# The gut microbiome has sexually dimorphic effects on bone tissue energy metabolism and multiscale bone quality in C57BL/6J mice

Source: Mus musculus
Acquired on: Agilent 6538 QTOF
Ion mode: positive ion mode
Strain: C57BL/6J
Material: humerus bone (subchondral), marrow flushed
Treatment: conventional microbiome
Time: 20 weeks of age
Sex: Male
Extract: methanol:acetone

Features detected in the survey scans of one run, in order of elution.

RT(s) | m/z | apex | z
248 | 567.004 | 1.1e4 | -
248 | 692.021 | 1.1e4 | -
251 | 316.206 | 8.9e3 | -
251 | 464.015 | 7.2e3 | -
254 | 364.901 | 9.5e3 | -
254 | 390.906 | 7.6e3 | -
255 | 640.354 | 1.2e4 | 2
256 | 658.888 | 1.0e4 | -
256 | 511.893 | 8.7e3 | -
256 | 170.986 | 7.0e3 | -
256 | 767.927 | 6.4e3 | -
258 | 729.974 | 1.1e4 | -
258 | 497.921 | 1.1e4 | -
258 | 588.985 | 9.8e3 | -
258 | 560.991 | 9.3e3 | -
258 | 805.885 | 8.8e3 | -
258 | 914.924 | 8.8e3 | -
258 | 791.907 | 8.4e3 | -
258 | 480.948 | 7.3e3 | -
258 | 620.931 | 7.2e3 | -
258 | 775.938 | 7.1e3 | -
258 | 952.880 | 6.8e3 | -
258 | 870.955 | 5.9e3 | -
259 | 876.970 | 1.2e4 | -
259 | 751.955 | 9.9e3 | -
259 | 644.912 | 9.7e3 | -
259 | 898.950 | 9.7e3 | -
259 | 137.106 | 9.4e3 | -
259 | 310.965 | 9.3e3 | -
259 | 149.004 | 8.0e3 | -
259 | 775.066 | 8.0e3 | -
259 | 860.997 | 7.9e3 | -
259 | 904.956 | 6.6e3 | -
259 | 922.924 | 5.9e3 | -
259 | 1083.903 | 5.7e3 | -
260 | 481.940 | 1.3e4 | -
260 | 350.920 | 9.9e3 | -
260 | 938.904 | 6.8e3 | -
262 | 757.966 | 1.2e4 | -
262 | 735.981 | 5.7e3 | -
